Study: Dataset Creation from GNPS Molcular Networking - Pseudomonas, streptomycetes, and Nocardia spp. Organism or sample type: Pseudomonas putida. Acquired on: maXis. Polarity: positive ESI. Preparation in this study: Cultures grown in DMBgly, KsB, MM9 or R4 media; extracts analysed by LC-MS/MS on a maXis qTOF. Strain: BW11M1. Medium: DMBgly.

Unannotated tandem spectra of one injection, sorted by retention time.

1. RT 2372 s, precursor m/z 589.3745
101.0708 5
240.1524 4
270.9730 3
319.1549 19
320.1581 4
371.2057 10
420.1796 14
421.1886 100
422.1915 24
423.1846 13
587.4719 3
589.3769 62

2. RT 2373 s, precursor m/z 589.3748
193.0145 4
240.1516 7
319.1557 19
320.1586 4
371.2075 10
420.1812 12
421.1886 100
422.1909 18
423.1855 11
589.3774 73

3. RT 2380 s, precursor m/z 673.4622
73.0640 7
90.0637 7
90.9771 8
226.9526 13
257.1526 51
258.1572 10
264.9279 12
270.9795 9
325.2126 7
383.3176 13
405.2983 26
433.3326 17
439.3785 11
483.3829 8
485.2859 6
499.3448 10
511.3748 17
517.4698 7
518.4673 8
555.4090 7
567.4371 20
568.4457 22
569.4495 9
605.4779 100
606.4810 41
611.4267 40
611.4609 16
612.4664 6

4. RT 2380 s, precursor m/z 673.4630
88.0771 5
90.9768 21
132.9864 5
226.9525 12
257.1522 48
258.1549 11
270.9774 9
313.2184 6
383.3163 22
384.3206 9
391.0980 5
405.2973 23
411.3472 6
433.3265 15
439.3811 7
461.3593 12
483.3822 6
511.3795 11
512.3827 11
567.4388 13
568.4448 14
569.4501 7
605.4756 100
606.4821 42
607.4840 8
611.4323 42
611.4630 8
612.4730 6

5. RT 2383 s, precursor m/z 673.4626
81.0701 4
89.0587 4
90.9766 13
101.0707 4
226.9524 8
257.1520 41
258.1548 5
268.9646 4
270.9792 8
383.3158 16
384.3192 9
405.2989 29
406.2984 7
411.3495 6
433.3326 6
439.3801 9
440.3808 5
461.3607 8
512.3829 6
513.3889 5
567.4372 12
568.4441 8
605.4778 100
606.4823 32
607.4735 7
607.4866 8
611.4310 29
611.4694 6

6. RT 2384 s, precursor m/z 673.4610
90.9771 9
226.9506 11
257.1524 35
258.1569 4
268.9616 3
270.9786 5
383.3164 16
384.3209 5
385.3081 3
405.2993 24
406.3039 10
411.3470 7
433.3295 5
439.3810 8
447.2993 3
461.3638 6
462.3607 4
483.3880 3
511.3806 10
556.4056 4
567.4360 4
568.4466 9
605.4767 100
606.4808 44
607.4863 7
611.4311 20
611.4617 9
612.4699 6

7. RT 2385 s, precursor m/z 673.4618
89.0597 4
90.9768 9
226.9519 3
257.1523 23
258.1567 4
270.9783 4
383.3182 30
384.3181 7
405.2969 28
406.3037 9
411.3455 5
433.3294 6
434.3303 3
439.3813 4
440.3839 3
461.3600 7
499.3401 4
511.3776 9
512.3781 7
555.4040 4
567.4395 13
568.4452 7
569.4542 4
605.4764 100
606.4813 49
607.4871 8
611.4289 19
611.4662 9

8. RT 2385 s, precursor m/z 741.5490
81.0317 4
135.0028 4
156.1022 4
162.0502 4
226.9534 9
255.2331 4
266.9604 4
268.9643 5
270.9797 5
383.3166 8
405.3001 17
406.3024 16
411.3456 4
433.3302 7
439.3808 5
440.3796 5
461.3611 11
485.2896 6
605.4774 100
606.4808 43
607.4810 11
608.4872 5
611.4304 38
612.4377 8
673.4967 5
675.5131 5
693.5162 4
741.5506 84

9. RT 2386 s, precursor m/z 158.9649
64.9772 62
70.0661 11
73.0299 8
86.0588 10
87.9716 7
88.0760 12
90.9767 100
91.9786 4
92.0569 9
95.0871 7
114.0653 6
115.0536 6
121.9653 7
130.0639 12
131.0623 6
133.0879 13
133.9758 6

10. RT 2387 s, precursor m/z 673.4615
89.0612 3
90.9767 6
257.1521 12
258.1547 7
383.3174 26
384.3188 8
405.2990 25
406.3007 9
411.3473 3
433.3315 6
439.3793 8
461.3615 13
499.3452 4
511.3777 6
539.3487 3
567.4370 4
568.4445 6
605.4773 100
606.4816 47
607.4843 9
611.4283 12

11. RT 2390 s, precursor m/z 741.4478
226.9527 4
270.9771 3
405.2963 4
605.4766 100
606.4802 43
607.4834 10
611.4286 14

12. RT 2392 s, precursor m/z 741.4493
90.9770 3
270.9784 3
383.3172 21
384.3204 5
405.2987 21
406.3047 9
439.3798 6
461.3605 10
605.4769 100
606.4794 38
607.4832 9
611.4308 16

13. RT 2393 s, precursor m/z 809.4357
90.9768 33
158.9645 49
226.9520 100
227.9569 6
605.4767 20
606.4811 5
608.4864 3
611.4272 4

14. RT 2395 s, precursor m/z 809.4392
90.9770 37
158.9650 27
226.9523 100
227.9544 3
270.9786 3
405.2996 4
605.4767 16
606.4799 8
611.4281 8

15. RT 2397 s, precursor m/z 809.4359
90.9769 39
158.9644 48
226.9520 100
227.9548 4
405.2988 5
605.4757 16
606.4805 5
611.4294 7

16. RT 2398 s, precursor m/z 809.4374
90.9765 36
158.9643 38
226.9525 100
227.9554 5
405.2975 5
605.4765 15
606.4826 8

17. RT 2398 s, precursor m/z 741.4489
383.3167 14
384.3206 5
405.2997 20
406.3026 7
439.3785 6
461.3603 10
605.4768 100
606.4797 38
607.4850 9
611.4297 14

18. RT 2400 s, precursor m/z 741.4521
383.3168 19
384.3205 7
405.2989 18
406.3015 8
439.3783 9
461.3606 6
605.4772 100
606.4798 44
607.4823 7
611.4304 21

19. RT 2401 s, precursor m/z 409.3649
72.0822 2
90.9772 6
104.9923 2
109.1015 1
130.9922 1
135.0024 6
162.9992 1
185.0228 1
204.0619 1
205.0442 2
229.0154 2
229.0785 2
257.1118 1
258.0748 1
261.1164 2
273.9405 1
326.0357 1
338.2508 1
340.2320 1
343.1349 2
343.2232 4
344.1297 1
344.1860 1
363.2534 2
364.3061 3
367.2784 1
371.1687 2
409.3671 100

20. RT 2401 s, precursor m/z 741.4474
90.9755 4
158.9651 3
383.3166 20
384.3196 6
405.2992 18
406.2982 5
439.3812 11
440.3810 9
461.3607 14
462.3626 3
605.4766 100
606.4799 43
607.4832 9
611.4284 25
